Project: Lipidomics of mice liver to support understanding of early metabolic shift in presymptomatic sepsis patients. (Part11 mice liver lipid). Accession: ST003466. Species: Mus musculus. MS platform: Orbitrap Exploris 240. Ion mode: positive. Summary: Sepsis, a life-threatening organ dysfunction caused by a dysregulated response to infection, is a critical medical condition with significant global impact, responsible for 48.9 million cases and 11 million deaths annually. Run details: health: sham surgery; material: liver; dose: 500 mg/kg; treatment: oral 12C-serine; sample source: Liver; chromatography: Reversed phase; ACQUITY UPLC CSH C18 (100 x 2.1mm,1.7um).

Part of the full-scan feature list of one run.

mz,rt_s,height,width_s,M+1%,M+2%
243.183,33,9.3e6,3,27,-
485.359,33,5.5e6,3,28,5
384.772,33,4.9e6,3,43,-
202.180,34,1.6e7,3,11,-
316.212,35,3.0e7,3,18,-
300.217,35,3.6e6,3,-,-
272.186,35,2.5e6,3,-,-
279.116,35,2.3e7,3,-,-
599.390,35,1.1e7,3,-,-
221.111,36,5.4e8,3,12,5
319.147,36,3.1e6,4,-,-
239.097,37,7.3e6,5,-,-
441.788,37,2.8e6,4,-,-
238.099,37,1.9e9,3,14,32
207.057,37,9.3e7,3,14,29
220.089,37,4.8e7,3,13,34
202.078,37,4.6e7,3,9,-
203.086,37,1.1e7,4,-,-
240.113,38,3.4e6,4,-,-
227.450,38,2.3e6,3,-,-
430.244,38,9.4e6,3,-,-
224.084,38,6.9e6,3,-,-
226.081,38,2.4e6,3,-,-
375.210,39,3.2e6,3,-,-
344.207,40,2.6e6,3,-,-
713.422,41,4.1e6,4,38,11
205.079,42,4.1e7,3,11,5
471.073,42,4.2e6,3,-,-
267.001,42,3.5e6,3,-,-
473.071,42,1.9e6,3,-,-
449.349,43,5.4e6,3,32,-
393.286,43,3.3e6,3,-,-
376.259,43,2.4e6,3,-,-
446.254,44,4.0e6,4,33,-
514.297,44,2.0e6,5,-,-
415.211,44,5.6e8,3,26,4
488.301,44,2.5e8,3,32,6
460.269,44,2.2e8,3,28,5
432.238,44,1.9e8,3,25,5
474.285,44,5.2e7,3,27,6
202.078,44,2.2e7,3,10,-
453.167,44,2.2e7,3,26,8
846.442,44,2.0e7,3,47,-
458.254,44,1.6e7,3,29,-
652.304,44,1.3e7,3,33,31
281.138,44,1.2e7,3,29,-
437.193,44,1.0e7,4,29,-
295.118,44,8.7e6,3,16,-
397.201,44,7.3e6,3,35,-
502.316,44,4.7e6,3,45,-
203.086,44,4.6e6,3,-,-
867.372,44,3.3e6,2,-,-
516.332,44,3.0e6,3,-,-
299.121,44,2.5e6,3,-,-
910.493,44,2.0e6,2,-,-
737.357,44,1.9e6,2,-,-
736.354,44,1.9e6,3,-,-
250.119,46,4.4e6,3,-,-
498.804,46,1.9e6,5,42,-
245.111,52,1.9e6,3,15,4
542.324,54,2.3e6,4,27,6
518.324,56,2.9e6,5,28,-
568.340,60,1.9e8,4,34,7
590.322,60,5.8e6,5,31,6
526.293,61,2.8e7,3,28,5
544.340,62,2.1e8,3,30,6
566.322,62,1.0e7,3,32,-
582.296,62,3.9e6,3,27,-
494.324,63,8.0e6,5,27,5
202.078,63,6.0e6,5,12,-
520.340,64,3.1e8,3,29,5
542.322,64,1.5e7,3,27,-
297.082,64,1.0e7,3,-,-
570.356,64,8.3e6,3,28,7
389.112,64,6.6e6,3,28,19
223.064,64,6.6e6,3,-,-
434.170,64,4.7e6,3,30,17
558.296,64,4.7e6,3,27,10
299.062,64,3.8e6,3,22,13
371.101,64,3.5e6,3,35,24
1039.671,64,2.6e6,3,-,-
298.082,64,2.2e6,3,-,-
502.293,65,1.9e7,3,28,4
478.293,67,5.4e6,3,27,-
546.355,70,2.5e7,3,31,6
282.279,73,1.8e6,3,19,-
522.355,79,3.6e7,4,28,6
496.340,81,1.9e8,4,27,5
518.322,81,8.0e6,3,26,-
634.291,81,3.9e6,4,29,-
534.296,81,1.9e6,3,22,-
529.399,84,8.1e6,4,33,6
454.293,84,8.9e6,4,26,4
485.113,84,5.5e6,4,43,24
202.078,84,3.6e6,4,13,-
522.204,84,2.7e6,4,47,24
224.063,84,1.9e6,3,9,10
463.131,85,4.6e7,4,41,26
508.188,85,2.8e7,3,45,27
371.101,85,2.2e7,4,30,16
297.082,85,2.0e7,4,-,-
445.120,85,1.7e7,4,42,25
223.064,85,1.6e7,4,-,-
480.157,85,9.7e6,4,37,25
299.062,85,7.5e6,3,-,-
501.086,85,5.3e6,4,42,36
298.082,85,4.0e6,4,-,-
355.070,85,2.6e6,4,33,18
299.078,85,2.6e6,4,15,-
281.051,85,2.0e6,4,22,21
604.363,86,3.2e6,4,48,11
531.274,86,2.2e6,3,39,15
480.309,89,6.7e6,4,26,4
524.371,114,7.0e7,5,29,6
546.353,114,1.8e6,4,26,6
550.387,118,1.9e6,5,40,-
575.105,119,5.3e6,4,42,38
560.132,119,2.0e6,3,-,-
554.176,120,1.4e8,4,54,35
371.101,120,1.1e8,4,32,19
537.149,120,3.2e7,4,51,37
519.139,120,1.2e7,4,54,30
355.070,120,8.2e6,4,27,15
596.223,120,5.1e6,4,47,36
202.078,120,4.8e6,4,9,-
223.064,120,3.9e6,5,-,-
559.131,120,3.3e6,4,-,-
582.207,121,4.0e7,4,52,36
482.324,121,1.3e7,4,27,4
284.331,122,3.2e6,4,23,-
714.605,128,2.6e6,6,44,-
686.574,129,1.1e7,4,41,10
691.529,129,8.9e6,4,39,10
353.266,129,5.7e6,3,20,3
745.514,130,4.2e6,3,43,11
415.237,130,3.5e6,5,20,3
685.577,130,2.4e6,4,-,-
707.503,130,2.3e6,4,43,14
690.533,130,2.0e6,4,-,-
371.101,134,4.2e6,4,32,19
440.410,134,3.8e7,4,30,5
627.419,158,2.0e6,5,42,11
224.062,174,1.8e6,5,-,-
628.195,175,3.2e8,4,59,42
656.226,175,2.8e7,5,54,41
371.101,175,2.6e7,5,28,22
223.064,175,1.8e7,4,-,-
611.168,175,1.5e7,4,60,47
202.078,175,9.8e6,3,9,-
445.120,175,8.5e6,4,45,24
593.158,175,7.2e6,4,54,46
649.124,175,6.3e6,4,52,42
670.242,175,4.1e6,5,54,48
633.150,175,3.8e6,4,54,34
355.070,175,3.4e6,4,-,-
225.060,175,2.2e6,4,-,-
389.112,175,1.9e6,4,39,-
203.086,175,1.9e6,5,-,-
381.298,188,1.1e7,3,21,3
742.637,188,9.2e6,3,46,11
747.592,188,6.3e6,5,41,11
801.576,188,4.2e6,3,47,14
443.268,189,3.1e6,5,25,5
741.640,189,2.2e6,3,-,-
763.565,189,2.0e6,5,45,13
770.668,190,1.8e6,5,52,12
445.120,193,8.5e6,3,40,23
522.204,193,7.5e6,3,44,27
468.441,196,2.1e7,4,32,5
371.316,199,6.7e6,3,24,3
393.298,199,2.4e6,4,25,3
371.101,205,2.0e6,4,29,17
723.588,206,1.8e6,4,46,11
538.145,214,7.8e6,4,49,34
521.118,214,6.1e6,4,51,31
532.391,220,5.1e6,4,35,6
504.360,220,1.9e6,4,37,6
476.329,220,1.8e6,3,29,5
540.426,223,7.2e6,4,35,-
702.213,224,4.9e8,4,63,51
730.245,224,3.5e7,4,70,52
758.276,224,9.1e6,3,67,50
744.261,224,6.2e6,4,60,71
723.142,224,5.5e6,5,71,62
685.187,224,5.1e6,3,70,48
371.101,224,4.2e6,4,35,-
884.543,224,3.6e6,4,61,-
223.064,224,2.4e6,4,-,-
299.062,224,2.1e6,3,-,-
202.078,224,1.2e7,5,10,-
667.176,224,6.8e6,4,55,49
445.120,224,6.0e6,3,36,33
203.086,224,2.8e6,4,-,-
707.169,224,2.4e6,5,-,-
315.093,224,2.3e6,4,-,-
708.169,224,2.1e6,4,63,33
355.070,224,2.0e6,3,39,-
593.158,225,3.8e6,4,46,41
338.342,234,2.9e6,5,24,3
596.223,248,2.1e7,4,52,35
